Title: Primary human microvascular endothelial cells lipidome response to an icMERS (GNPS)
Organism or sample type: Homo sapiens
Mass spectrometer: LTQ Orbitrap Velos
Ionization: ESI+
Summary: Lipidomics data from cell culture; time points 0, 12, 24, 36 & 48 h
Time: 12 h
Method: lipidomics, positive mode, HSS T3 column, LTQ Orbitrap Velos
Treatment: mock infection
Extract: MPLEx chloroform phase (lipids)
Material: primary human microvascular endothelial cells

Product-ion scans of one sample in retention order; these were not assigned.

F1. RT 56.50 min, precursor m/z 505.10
'445.2704' '35'
'417.0340' '64'
'346.9704' '27'
'343.0123' '21'
'328.9622' '26'
'301.0575' '41'
'299.0606' '29'
'283.0463' '54'
'282.0501' '30'
'281.0497' '57'
'221.0826' '25'
'151.0410' '32'
'149.0441' '100'
'147.0647' '44'

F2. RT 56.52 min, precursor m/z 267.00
'250.9847' '99'
'97.0998' '100'

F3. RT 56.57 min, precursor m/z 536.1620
'415.0350' '48'
'359.0270' '10'
'344.9751' '16'
'341.0163' '16'
'326.9645' '13'
'299.0605' '65'
'281.0499' '100'
'239.0943' '3'
'225.0421' '3'
'223.0627' '11'
'221.0835' '13'
'167.0546' '5'
'149.0442' '44'
'147.0650' '17'

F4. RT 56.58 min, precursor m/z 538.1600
'417.0324' '88'
'346.9721' '19'
'343.0130' '20'
'328.9612' '15'
'301.0575' '59'
'300.0606' '24'
'299.0599' '53'
'283.0468' '100'
'282.0502' '41'
'281.0497' '86'
'221.0834' '17'
'151.0408' '18'
'149.0440' '70'
'147.0648' '28'

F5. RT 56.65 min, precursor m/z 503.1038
'415.0350' '28'
'376.3187' '20'
'359.0274' '7'
'344.9751' '20'
'341.0155' '12'
'326.9639' '19'
'299.0602' '34'
'281.0497' '49'
'265.2707' '19'
'264.2673' '100'
'236.1999' '13'
'221.0833' '13'
'149.0441' '53'
'147.0648' '22'

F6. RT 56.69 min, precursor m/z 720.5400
'579.5587' '100'
'578.8177' '24'
'577.6646' '10'
'184.0609' '5'

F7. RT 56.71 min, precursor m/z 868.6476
'851.7311' '31'
'850.5987' '4'
'810.6974' '31'
'809.6902' '3'
'808.7924' '4'
'727.6983' '3'
'683.6996' '100'
'682.7936' '4'
'504.4579' '5'
'427.4817' '5'
'369.3763' '17'
'311.2455' '8'

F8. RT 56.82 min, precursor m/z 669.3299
'652.2094' '100'
'650.8377' '9'
'340.0263' '25'
'295.2803' '76'
'277.2960' '9'

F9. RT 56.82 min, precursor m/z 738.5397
'389.3033' '21'
'378.2751' '37'
'361.2720' '100'
'280.2985' '21'
'269.2254' '9'
'203.1787' '20'
'133.1006' '11'
'129.0541' '12'
'121.1005' '10'
'119.0850' '14'
'107.0849' '8'
'105.0692' '9'
'95.0848' '10'
'91.0535' '10'

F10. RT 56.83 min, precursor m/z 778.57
'637.5563' '24'
'392.2830' '12'
'391.2787' '22'
'390.2743' '14'
'389.2941' '69'
'388.2908' '100'
'387.2874' '60'
'186.0770' '16'
'185.0765' '16'
'184.0725' '68'
'111.1161' '19'
'97.1004' '27'
'95.0848' '17'
'93.0693' '12'

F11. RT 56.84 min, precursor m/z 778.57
'760.6360' '13'
'637.5947' '100'
'392.2866' '19'
'391.2954' '38'
'390.3269' '28'
'389.3656' '10'
'388.3549' '15'
'387.3365' '8'

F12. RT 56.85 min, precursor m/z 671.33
'654.2788' '100'
'653.3393' '19'
'652.1782' '4'
'341.9971' '14'
'341.0068' '4'
'340.0834' '10'
'297.2420' '19'
'296.3113' '20'
'295.2903' '48'

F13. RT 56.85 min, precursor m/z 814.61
'771.5256' '20'
'673.6185' '16'
'629.6118' '95'
'186.0823' '15'
'185.0653' '27'
'184.0592' '100'

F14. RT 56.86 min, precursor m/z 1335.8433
'1318.0422' '77'
'1215.1246' '38'
'1132.9012' '94'
'1115.0109' '51'
'994.8156' '46'
'970.9929' '36'
'969.6213' '39'
'952.7119' '34'
'812.7419' '45'
'811.7562' '92'
'810.6938' '100'
'796.7694' '44'
'786.6999' '85'
'628.7195' '42'

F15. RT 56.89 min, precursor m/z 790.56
'649.5133' '5'
'187.0803' '8'
'186.0768' '38'
'185.0761' '40'
'184.0726' '100'

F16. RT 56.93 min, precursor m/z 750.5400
'390.2745' '15'
'387.2874' '82'
'364.2593' '18'
'361.2719' '37'
'266.2831' '11'
'203.1785' '9'
'185.0761' '21'
'184.0725' '100'
'133.1006' '9'
'119.0849' '10'
'105.0692' '8'
'95.0848' '8'
'93.0692' '9'
'91.0535' '8'

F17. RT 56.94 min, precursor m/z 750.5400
'732.6188' '36'
'609.5469' '7'
'392.2965' '19'
'390.3047' '100'
'387.3376' '38'
'364.2942' '100'
'361.3193' '22'
'359.2999' '5'
'266.3142' '4'
'184.0690' '11'

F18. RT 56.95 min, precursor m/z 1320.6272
'1159.3087' '14'
'1118.0636' '56'
'995.1890' '18'
'962.9377' '15'
'955.1675' '28'
'953.7767' '16'
'838.6838' '12'
'811.7216' '38'
'810.7742' '20'
'677.6096' '19'
'630.5840' '21'
'629.6760' '100'
'611.7984' '22'
'309.3665' '17'

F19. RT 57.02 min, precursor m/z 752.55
'734.6100' '8'
'611.5829' '100'
'392.3123' '7'
'391.3159' '7'
'390.2808' '9'
'389.3094' '4'
'388.3217' '5'
'366.2989' '6'
'365.2896' '12'
'364.3189' '10'

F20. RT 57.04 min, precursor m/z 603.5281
'603.5317' '100'
'265.2514' '51'
'247.2411' '23'
'163.1474' '11'
'149.1318' '27'
'135.1163' '49'
'123.1163' '20'
'121.1006' '48'
'111.1162' '21'
'109.1006' '46'
'107.0850' '15'
'97.1005' '37'
'95.0848' '65'
'93.0692' '14'

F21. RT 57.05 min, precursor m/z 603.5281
'585.6063' '10'
'547.6320' '5'
'529.5392' '20'
'321.3039' '27'
'265.2581' '100'
'247.2629' '19'
'165.1523' '4'
'163.1630' '4'
'151.1586' '4'
'149.1339' '6'
'135.1199' '8'

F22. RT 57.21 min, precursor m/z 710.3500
'693.7560' '24'
'692.6823' '100'
'691.7208' '41'
'675.0941' '20'
'667.6858' '29'
'666.5259' '17'
'654.6353' '53'
'653.6391' '39'
'606.0482' '16'
'523.4437' '16'
'311.3423' '20'
'297.3242' '28'
'283.2643' '76'
'266.2570' '35'

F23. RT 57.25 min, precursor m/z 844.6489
'703.5640' '3'
'659.5947' '15'
'465.4775' '3'
'309.2774' '96'
'281.2463' '94'
'184.0726' '100'
'124.9999' '3'

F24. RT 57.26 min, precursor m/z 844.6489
'826.7407' '5'
'786.6775' '69'
'785.7327' '7'
'703.6361' '32'
'659.7081' '100'
'658.8740' '7'
'657.7337' '5'
'309.3120' '40'
'281.2512' '35'
'184.0646' '7'

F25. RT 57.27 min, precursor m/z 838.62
'653.6656' '39'
'186.0872' '8'
'185.0628' '24'
'184.0985' '100'

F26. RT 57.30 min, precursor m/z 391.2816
'373.3904' '8'
'293.3575' '6'
'292.3250' '3'
'279.1866' '97'
'261.0548' '15'
'167.0320' '19'
'149.0429' '100'
'113.1119' '30'

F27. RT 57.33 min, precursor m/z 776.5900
'758.5741' '23'
'635.5754' '7'
'591.6107' '5'
'418.3995' '4'
'416.2869' '15'
'413.2702' '6'
'390.9429' '4'
'390.2388' '100'
'387.2891' '36'
'364.2612' '14'
'361.3906' '5'
'186.0365' '6'
'185.0463' '13'
'184.0774' '46'

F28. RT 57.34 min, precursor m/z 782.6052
'739.4769' '3'
'723.5188' '42'
'641.5433' '100'
'627.6293' '5'
'599.5477' '7'
'184.0493' '80'

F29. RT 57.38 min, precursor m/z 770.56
'629.5834' '100'
'628.6766' '18'
'627.6265' '6'
'184.0525' '17'

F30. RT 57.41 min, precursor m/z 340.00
'340.0034' '100'
'276.0416' '34'
'263.0098' '2'
'230.0203' '2'
'218.9843' '5'
'216.9888' '2'
'196.9822' '7'
'168.9879' '1'
'130.9909' '26'
'124.0218' '1'
'121.0184' '3'
'105.0237' '2'
'104.0157' '3'
'91.0080' '2'

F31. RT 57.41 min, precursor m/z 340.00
'321.2467' '4'
'284.2577' '3'
'276.0488' '100'
'266.3293' '11'
'263.0365' '26'
'230.1392' '7'
'219.0133' '21'
'197.1288' '9'
'149.1228' '5'
'137.1145' '3'
'130.9571' '8'
'121.1363' '4'
'109.1396' '4'
'104.0661' '23'

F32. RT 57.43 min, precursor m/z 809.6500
'791.7373' '10'
'751.6202' '4'
'750.6250' '22'
'749.6063' '23'
'626.5518' '4'
'625.5967' '5'
'184.0380' '100'

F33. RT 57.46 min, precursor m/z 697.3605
'680.3663' '100'
'679.6321' '94'
'678.5423' '21'
'662.5815' '26'
'641.5159' '68'
'640.8730' '34'
'639.6776' '18'
'585.4504' '22'
'573.4797' '19'
'566.8376' '18'
'554.3986' '16'
'340.0266' '19'
'323.3096' '69'
'283.2645' '27'

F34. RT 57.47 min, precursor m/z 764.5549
'746.6450' '26'
'623.5812' '14'
'579.5928' '14'
'404.3173' '56'
'387.2849' '46'
'379.0890' '3'
'378.2788' '100'
'376.3005' '4'
'364.2560' '3'
'361.2737' '11'
'184.0683' '10'

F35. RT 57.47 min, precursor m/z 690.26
'672.6471' '4'
'667.4476' '4'
'634.4077' '14'
'633.4045' '12'
'578.3448' '7'
'577.3458' '5'
'549.5201' '5'
'444.2366' '5'
'283.2633' '9'
'247.2139' '4'
'227.1994' '14'
'184.0726' '100'
'109.0998' '4'
'97.1012' '4'

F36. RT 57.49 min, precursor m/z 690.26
'673.6380' '12'
'672.6476' '64'
'671.6041' '52'
'644.6389' '8'
'634.4193' '76'
'633.4094' '56'
'631.6343' '8'
'578.2793' '8'
'549.4795' '100'
'407.4301' '10'
'364.2688' '13'
'304.0960' '10'
'283.2000' '8'
'184.1133' '34'

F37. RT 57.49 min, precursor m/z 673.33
'656.4091' '85'
'655.7622' '100'
'654.4424' '17'
'639.7759' '5'
'638.6945' '6'
'617.4766' '5'
'344.0294' '6'
'342.9995' '6'
'342.0697' '17'
'298.2651' '8'
'297.2705' '45'
'296.3332' '28'
'295.1956' '13'
'277.2809' '4'

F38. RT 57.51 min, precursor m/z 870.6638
'853.7864' '5'
'852.7985' '10'
'812.7567' '58'
'811.8158' '10'
'811.1290' '4'
'765.8075' '4'
'729.6564' '54'
'687.6030' '3'
'685.7481' '100'
'684.9449' '7'
'657.7031' '3'
'526.5959' '6'
'311.3334' '8'
'184.0880' '36'

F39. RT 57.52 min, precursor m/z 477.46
'459.4680' '100'
'441.4406' '10'
'421.4199' '9'
'407.3956' '11'
'393.3471' '18'
'379.3930' '13'
'365.3156' '13'
'351.3532' '17'
'337.3050' '15'
'323.3359' '13'
'309.3071' '11'
'295.2417' '11'
'281.2332' '10'
'267.2008' '8'

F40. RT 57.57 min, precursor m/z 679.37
'662.4384' '100'
'661.7265' '25'
'660.7258' '8'
'623.4843' '23'
'323.3537' '60'
'322.0374' '74'
'305.3244' '9'

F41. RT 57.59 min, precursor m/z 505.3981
'490.5393' '7'
'489.4869' '8'
'488.4854' '5'
'487.5123' '100'
'486.8655' '11'
'469.5146' '7'
'449.2623' '8'
'447.4788' '7'
'393.3015' '7'
'379.3260' '8'
'337.3080' '5'
'267.3047' '7'
'165.1972' '6'
'137.1036' '6'

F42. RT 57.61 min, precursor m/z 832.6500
'814.7740' '6'
'789.5859' '13'
'774.5481' '13'
'773.5618' '100'
'772.6901' '5'
'734.5541' '5'
'691.5687' '16'
'649.5449' '12'
'647.6031' '10'
'309.2603' '8'
'269.3133' '6'
'184.0261' '10'

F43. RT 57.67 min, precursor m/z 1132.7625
'1115.8572' '6'
'1114.8663' '100'
'970.8852' '16'
'952.9594' '15'
'808.7314' '5'
'790.8420' '8'
'721.7679' '5'
'720.8289' '7'
'646.6688' '11'
'628.6694' '61'
'610.7184' '4'
'309.2641' '9'

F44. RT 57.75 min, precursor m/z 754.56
'613.5555' '8'
'391.3100' '75'
'390.3069' '100'
'389.3036' '49'
'366.2654' '8'
'365.2663' '18'
'364.2873' '19'
'363.2881' '11'
'267.2863' '4'
'266.2832' '4'
'184.0729' '3'
'121.1005' '4'
'95.0848' '4'

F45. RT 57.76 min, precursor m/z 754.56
'736.6331' '45'
'735.6777' '3'
'711.5547' '3'
'613.6068' '42'
'612.8064' '4'
'392.2809' '14'
'391.3270' '54'
'390.3391' '62'
'389.3567' '23'
'366.2662' '50'
'365.2940' '100'
'364.3190' '90'
'363.4156' '6'
'267.2808' '4'

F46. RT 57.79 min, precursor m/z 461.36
'167.1426' '5'
'151.1470' '4'
'149.1319' '6'
'149.0225' '100'
'137.1319' '7'
'135.1154' '4'
'125.0956' '5'
'123.1161' '16'
'121.1003' '8'
'111.1161' '7'
'109.1005' '17'
'107.0847' '5'
'97.1004' '7'
'95.0848' '10'

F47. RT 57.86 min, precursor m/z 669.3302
'652.3253' '100'
'651.6424' '31'
'650.5011' '7'
'613.5497' '6'
'340.0363' '30'
'295.2779' '95'
'277.2953' '9'

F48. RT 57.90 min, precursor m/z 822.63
'763.5580' '47'
'681.6288' '30'
'680.5851' '4'
'639.5889' '10'
'185.0313' '4'
'184.0494' '100'

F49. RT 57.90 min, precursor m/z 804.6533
'663.5193' '4'
'619.5635' '9'
'187.0804' '6'
'186.0767' '26'
'185.0760' '30'
'184.0725' '100'

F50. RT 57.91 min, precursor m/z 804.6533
'787.7749' '6'
'786.7092' '12'
'761.6352' '8'
'746.7034' '33'
'745.6026' '15'
'663.6582' '57'
'619.6618' '100'
'605.6885' '7'
'444.4524' '7'
'443.3940' '4'
'416.3682' '3'
'391.4059' '5'
'390.3864' '4'
'184.0930' '10'

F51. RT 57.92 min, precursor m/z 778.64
'637.5546' '6'
'393.2931' '4'
'392.2894' '4'
'390.2750' '19'
'389.3029' '100'
'388.2908' '10'
'387.2814' '17'
'386.2753' '22'
'385.2720' '12'
'292.2986' '4'
'186.0768' '5'
'185.0761' '5'
'184.0726' '15'
'95.0849' '3'

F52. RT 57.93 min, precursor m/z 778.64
'760.5892' '25'
'637.5800' '44'
'394.2887' '13'
'393.2867' '26'
'392.2894' '26'
'391.2482' '12'
'390.2713' '100'
'389.3679' '40'
'388.3254' '5'
'387.2836' '8'
'386.2734' '7'
'385.2816' '4'

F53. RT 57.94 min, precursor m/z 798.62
'755.6132' '19'
'739.6438' '5'
'738.6371' '8'
'657.6543' '5'
'186.0703' '4'
'185.0400' '18'
'184.0829' '100'

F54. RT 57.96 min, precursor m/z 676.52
'658.5510' '16'
'392.2701' '9'
'364.2607' '100'
'313.2675' '22'

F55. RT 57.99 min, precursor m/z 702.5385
'684.5934' '23'
'390.2899' '100'
'364.2727' '83'
'339.3221' '19'
'313.3148' '18'

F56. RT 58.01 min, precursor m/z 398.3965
'338.3764' '100'

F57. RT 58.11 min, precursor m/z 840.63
'655.6039' '100'
'186.0328' '5'
'185.0352' '17'
'184.0703' '72'

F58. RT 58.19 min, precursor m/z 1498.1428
'933.0397' '34'
'796.7550' '37'
'772.6311' '47'
'770.6622' '32'
'763.7020' '38'
'754.7035' '34'
'750.6112' '61'
'749.7780' '74'
'748.6409' '100'
'747.8100' '41'
'746.4514' '34'
'735.6984' '43'
'630.6613' '36'
'603.3793' '35'

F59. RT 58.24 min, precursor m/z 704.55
'563.5380' '12'
'391.2786' '8'
'365.2633' '12'
'341.2943' '49'
'340.2913' '72'
'339.2878' '43'
'315.2783' '26'
'314.2759' '45'
'313.2726' '33'
'311.2929' '100'
'283.2619' '40'
'255.2308' '38'
'227.1996' '90'
'184.0726' '60'

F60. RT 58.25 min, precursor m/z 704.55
'686.5695' '55'
'563.5202' '100'
'392.2640' '47'
'391.2829' '72'
'390.2894' '44'
'366.2520' '53'
'365.2616' '90'
'364.2572' '62'
'341.2942' '15'
'340.2901' '21'
'339.3293' '12'
'314.2832' '13'
'311.2902' '19'
'227.1525' '11'

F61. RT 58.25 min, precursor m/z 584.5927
'584.5952' '100'
'566.5848' '33'
'538.5531' '26'
'524.5374' '30'
'510.5222' '35'
'496.5067' '36'
'482.4906' '38'
'468.4754' '38'
'454.4595' '39'
'440.4441' '25'
'408.4547' '18'
'299.3168' '16'
'296.3299' '72'
'284.2935' '13'

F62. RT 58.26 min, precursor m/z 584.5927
'566.6131' '100'
'538.5704' '13'
'524.5601' '15'
'510.5560' '17'
'496.5526' '17'
'482.5251' '17'
'468.5296' '17'
'454.4825' '17'
'440.4698' '12'
'422.5034' '6'
'408.4872' '11'
'299.3196' '9'
'296.3496' '40'
'284.2861' '10'

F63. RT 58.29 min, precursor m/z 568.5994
'568.5992' '100'
'551.5934' '3'
'550.5898' '17'
'549.5781' '1'
'532.5790' '2'
'313.3282' '1'
'312.3246' '21'
'311.3122' '1'
'310.3094' '1'
'300.3247' '3'
'298.3091' '2'
'297.3333' '3'
'296.3300' '21'
'294.3140' '1'

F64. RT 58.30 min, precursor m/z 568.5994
'551.5989' '55'
'550.6061' '100'
'532.6116' '8'
'312.2972' '11'
'296.3398' '11'

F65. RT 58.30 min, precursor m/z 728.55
'587.5368' '4'
'390.2748' '16'
'365.2929' '9'
'364.2903' '11'
'363.2882' '7'
'339.2877' '100'
'292.2989' '4'

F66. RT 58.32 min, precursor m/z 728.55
'710.6237' '16'
'587.5529' '14'
'390.2755' '100'
'366.2621' '4'
'365.2998' '10'
'364.3113' '9'
'339.2833' '21'

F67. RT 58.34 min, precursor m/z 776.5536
'758.5978' '14'
'635.5236' '4'
'392.2811' '100'
'385.2717' '32'

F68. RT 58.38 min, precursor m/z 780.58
'762.6133' '26'
'761.7032' '6'
'639.6136' '100'
'638.7808' '4'
'394.2426' '4'
'393.2290' '4'
'392.2339' '43'
'391.2820' '99'
'390.3534' '91'
'389.4576' '22'

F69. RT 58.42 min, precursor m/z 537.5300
'520.3008' '4'
'519.5391' '17'
'327.3556' '3'
'309.3737' '12'
'299.3182' '31'
'282.2435' '17'
'281.2962' '100'
'271.2537' '3'
'253.2801' '10'

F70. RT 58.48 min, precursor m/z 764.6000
'378.2782' '4'
'186.0555' '11'
'185.0497' '27'
'184.0523' '100'

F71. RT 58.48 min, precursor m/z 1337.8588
'1329.5023' '23'
'1319.8481' '100'
'1274.5997' '12'
'1175.8528' '39'
'1134.7695' '53'
'1116.8953' '70'
'1013.6698' '23'
'972.6110' '37'
'971.5365' '27'
'954.8006' '58'
'772.7051' '78'
'770.7203' '65'
'648.7598' '22'
'630.7758' '34'

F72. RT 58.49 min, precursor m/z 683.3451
'666.2302' '100'
'665.0109' '12'
'627.5059' '9'
'552.7068' '5'
'339.9817' '24'
'309.3276' '77'
'291.2593' '13'

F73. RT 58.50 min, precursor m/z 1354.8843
'1134.0242' '10'
'989.0190' '8'
'789.7940' '59'
'788.8057' '100'
'787.8002' '14'
'786.8427' '21'
'784.8334' '8'
'773.6751' '11'
'771.7070' '16'
'770.7684' '17'
'747.7564' '12'
'746.7839' '26'
'659.6918' '12'
'566.7141' '13'

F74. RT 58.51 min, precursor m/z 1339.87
'1321.8606' '9'
'1136.9202' '6'
'1135.5966' '13'
'1048.6041' '6'
'972.8387' '5'
'956.9724' '5'
'812.8093' '6'
'788.6603' '25'
'774.6925' '14'
'773.6863' '33'
'772.6399' '100'
'771.7830' '11'
'631.7237' '12'
'568.8532' '6'

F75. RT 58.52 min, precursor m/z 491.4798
'165.1632' '28'
'155.1059' '39'
'151.1474' '62'
'151.1112' '28'
'137.1319' '73'
'137.0954' '44'
'127.0749' '31'
'123.1163' '97'
'123.0799' '37'
'113.0590' '100'
'111.1163' '27'
'109.1005' '97'
'97.1005' '32'
'95.0848' '60'

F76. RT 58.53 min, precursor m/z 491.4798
'474.4456' '16'
'473.5118' '100'
'421.4368' '16'
'407.4128' '21'
'393.4179' '16'
'365.3796' '25'
'351.3869' '24'
'337.3374' '20'
'323.3189' '27'
'309.2708' '24'
'295.2750' '21'
'281.2732' '26'
'267.2423' '21'
'253.2783' '18'

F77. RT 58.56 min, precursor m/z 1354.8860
'790.7628' '5'
'789.6985' '72'
'788.6907' '100'
'773.8123' '14'
'772.7494' '23'
'569.6805' '4'
'568.6227' '7'

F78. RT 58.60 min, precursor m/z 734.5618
'593.5659' '8'
'294.2589' '22'
'184.0338' '100'

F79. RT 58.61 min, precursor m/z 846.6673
'828.7889' '4'
'788.6917' '20'
'787.6345' '15'
'705.6626' '100'
'661.7543' '43'
'660.7385' '5'
'184.0736' '34'

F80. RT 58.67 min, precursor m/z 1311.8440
'1293.9792' '16'
'1149.2356' '4'
'1108.8931' '8'
'1090.9541' '6'
'946.7866' '4'
'928.2012' '7'
'800.6220' '4'
'788.6385' '49'
'772.7433' '18'
'760.5300' '3'
'746.7455' '100'
'744.7472' '16'
'609.7332' '4'
'604.6367' '6'

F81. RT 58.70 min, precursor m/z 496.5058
'479.4874' '51'
'478.4969' '25'
'461.4942' '100'
'460.3094' '3'
'440.3672' '5'
'167.1992' '8'
'123.0854' '8'

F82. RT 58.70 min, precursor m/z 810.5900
'810.5937' '13'
'751.5208' '20'
'627.5289' '34'
'605.5476' '14'
'184.0725' '100'
'146.9812' '25'

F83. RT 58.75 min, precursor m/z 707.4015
'690.2272' '72'
'688.6730' '6'
'566.6451' '4'
'351.3224' '100'
'333.3361' '25'
'321.9646' '32'
'184.0751' '5'

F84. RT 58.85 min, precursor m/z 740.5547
'391.3195' '5'
'378.2756' '5'
'377.3030' '100'
'371.4062' '5'
'370.4028' '14'
'364.2594' '16'
'363.2880' '20'
'266.2831' '8'
'135.1163' '4'
'121.1006' '5'
'109.1005' '4'
'107.0849' '4'
'95.0849' '7'
'93.0692' '4'

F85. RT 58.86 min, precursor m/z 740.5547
'722.6070' '23'
'378.2882' '39'
'377.3394' '40'
'370.4211' '7'
'364.2766' '100'
'350.2095' '5'

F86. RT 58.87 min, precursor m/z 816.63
'773.5519' '4'
'631.5464' '53'
'456.2786' '3'
'186.0254' '9'
'185.0406' '29'
'184.0033' '100'

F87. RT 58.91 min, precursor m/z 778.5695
'760.6323' '22'
'637.5958' '14'
'418.3192' '34'
'415.3591' '5'
'392.9711' '4'
'392.3205' '100'
'390.3564' '11'
'389.3478' '4'
'387.3119' '40'
'364.2816' '12'
'361.3074' '7'

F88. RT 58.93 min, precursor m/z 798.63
'657.6183' '29'
'656.6362' '6'
'185.0432' '13'
'184.0392' '100'

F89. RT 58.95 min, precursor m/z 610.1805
'418.9934' '4'
'415.0353' '10'
'400.9831' '14'
'355.0688' '100'
'344.9758' '3'
'299.0607' '12'
'285.0086' '18'
'281.0501' '19'
'266.9981' '12'
'239.0940' '9'
'221.0836' '29'
'149.0443' '12'
'147.0651' '5'

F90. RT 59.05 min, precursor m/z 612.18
'417.0329' '12'
'402.9807' '22'
'357.0658' '100'
'356.0688' '40'
'355.0683' '61'
'299.0607' '12'
'287.0056' '17'
'285.0084' '22'
'283.0469' '16'
'281.0496' '20'
'266.9983' '14'
'223.0798' '15'
'221.0832' '41'
'149.0440' '24'

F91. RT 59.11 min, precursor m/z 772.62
'631.6779' '100'
'630.7687' '14'
'629.6700' '7'
'184.0591' '43'
